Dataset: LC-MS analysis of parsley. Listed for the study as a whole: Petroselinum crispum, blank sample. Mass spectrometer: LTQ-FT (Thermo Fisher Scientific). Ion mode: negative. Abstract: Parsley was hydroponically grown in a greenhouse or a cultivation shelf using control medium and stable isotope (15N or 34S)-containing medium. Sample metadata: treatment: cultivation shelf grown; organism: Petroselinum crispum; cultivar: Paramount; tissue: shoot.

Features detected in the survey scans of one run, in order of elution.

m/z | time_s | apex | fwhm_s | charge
872.3380 | 2254 | 4.2e4 | 11 | 1
1031.2901 | 2254 | 3.3e4 | 16 | 1
799.3614 | 2254 | 3.2e4 | 14 | 1
825.3220 | 2254 | 2.5e4 | 14 | 1
517.2292 | 2256 | 1.0e5 | 14 | -
1159.3746 | 2256 | 8.4e4 | 14 | 1
879.3326 | 2256 | 6.2e4 | 9 | 1
818.3282 | 2256 | 3.8e4 | 11 | -
853.3721 | 2256 | 3.2e4 | 13 | 1
1213.3846 | 2257 | 6.5e4 | 14 | 1
923.3778 | 2257 | 3.3e4 | 12 | 1
977.3891 | 2257 | 3.3e4 | 12 | 1
1155.3061 | 2257 | 3.0e4 | 12 | 1
794.3283 | 2257 | 2.9e4 | 17 | 1
801.3221 | 2257 | 2.2e4 | 11 | 1
651.1565 | 2259 | 1.2e5 | 19 | 1
789.3190 | 2259 | 8.1e4 | 41 | 1
580.2249 | 2259 | 3.0e4 | 12 | -
953.4238 | 2259 | 2.3e4 | 14 | 1
843.3297 | 2260 | 1.1e5 | 17 | 1
695.6470 | 2260 | 6.3e4 | 15 | -
899.3779 | 2260 | 4.9e4 | 14 | 1
785.2513 | 2260 | 2.8e4 | 27 | 1
518.2326 | 2260 | 2.7e4 | 17 | -
955.4032 | 2260 | 2.6e4 | 14 | 1
775.3603 | 2260 | 2.4e4 | 17 | 1
439.2184 | 2262 | 1.1e5 | 12 | 1
863.2982 | 2262 | 4.8e4 | 24 | 1
875.4131 | 2262 | 3.5e4 | 11 | 1
1233.3548 | 2262 | 3.4e4 | 17 | 1
552.7707 | 2262 | 2.4e4 | 24 | -
1131.3437 | 2262 | 2.3e4 | 15 | 1
1089.3320 | 2263 | 6.0e4 | 11 | 1
877.3924 | 2263 | 5.5e4 | 12 | 1
761.2876 | 2263 | 3.6e4 | 16 | 1
690.9355 | 2263 | 2.5e4 | 9 | -
1133.3239 | 2265 | 3.5e4 | 15 | 1
614.1884 | 2265 | 2.7e4 | 12 | -
690.9627 | 2265 | 2.5e4 | 44 | -
433.2079 | 2266 | 7.4e4 | 8 | -
763.2665 | 2266 | 6.1e4 | 13 | 1
387.1661 | 2266 | 3.0e4 | 44 | -
831.3505 | 2266 | 2.9e4 | 11 | 1
901.3945 | 2266 | 2.3e4 | 17 | 1
829.2197 | 2268 | 1.2e5 | 13 | 1
771.1988 | 2268 | 9.1e4 | 16 | 1
393.1766 | 2268 | 5.6e4 | 17 | 1
427.1821 | 2269 | 2.9e4 | 15 | 1
759.2714 | 2271 | 4.6e4 | 14 | 1
655.2609 | 2271 | 3.2e4 | 19 | -
501.1616 | 2271 | 2.6e4 | 20 | -
523.2036 | 2273 | 4.6e4 | 26 | 1
531.1720 | 2273 | 2.5e4 | 18 | 1
376.1694 | 2273 | 2.5e4 | 26 | -
577.1778 | 2275 | 2.3e4 | 18 | -
435.1872 | 2276 | 6.2e4 | 30 | -
433.1717 | 2278 | 6.0e4 | 16 | -
1051.2597 | 2278 | 4.8e4 | 12 | 1
503.1773 | 2278 | 4.6e4 | 33 | 1
495.2084 | 2278 | 3.2e4 | 20 | -
385.1140 | 2278 | 3.1e4 | 21 | 1
599.1619 | 2278 | 2.4e4 | 17 | 1
725.1321 | 2280 | 3.2e4 | 22 | -
971.3784 | 2280 | 2.5e4 | 13 | 1
607.2610 | 2281 | 2.6e4 | 39 | -
1159.3388 | 2283 | 6.1e4 | 11 | 1
563.1620 | 2284 | 2.3e4 | 23 | 1
725.6576 | 2286 | 8.9e4 | 17 | 1
1031.2721 | 2286 | 4.4e4 | 23 | 1
873.3974 | 2286 | 3.7e4 | 14 | 1
725.1803 | 2286 | 2.7e4 | 18 | -
1088.2410 | 2287 | 8.1e4 | 15 | 2
613.2136 | 2287 | 3.4e4 | 22 | -
614.1921 | 2287 | 2.4e4 | 26 | -
552.7793 | 2287 | 2.2e4 | 14 | -
1451.3239 | 2289 | 1.2e5 | 13 | 1
1263.3663 | 2289 | 7.5e4 | 13 | 1
1089.3320 | 2289 | 4.3e4 | 16 | 1
1191.4007 | 2289 | 3.2e4 | 12 | 1
519.1145 | 2290 | 1.1e5 | 20 | 1
363.1660 | 2290 | 8.3e4 | 21 | 1
1223.3910 | 2290 | 3.0e4 | 21 | -
1187.3699 | 2290 | 2.7e4 | 17 | -
873.3397 | 2290 | 2.3e4 | 15 | 1
614.1807 | 2292 | 2.7e4 | 26 | -
1061.3017 | 2292 | 2.5e4 | 16 | 1
690.9518 | 2292 | 2.4e4 | 20 | -
699.2507 | 2295 | 6.7e4 | 23 | 1
315.1084 | 2295 | 5.1e4 | 17 | 1
947.2134 | 2295 | 4.0e4 | 12 | 1
925.4510 | 2295 | 3.9e4 | 12 | 1
1053.2753 | 2295 | 3.6e4 | 14 | 1
759.2537 | 2295 | 2.6e4 | 12 | 1
690.9385 | 2295 | 2.3e4 | 13 | -
865.3141 | 2295 | 2.2e4 | 12 | -
803.3919 | 2296 | 7.1e4 | 15 | 1
825.3398 | 2296 | 4.9e4 | 26 | 1
923.4348 | 2296 | 2.3e4 | 14 | 1
775.3602 | 2298 | 9.0e4 | 14 | 1
502.2144 | 2298 | 3.5e4 | 21 | 1
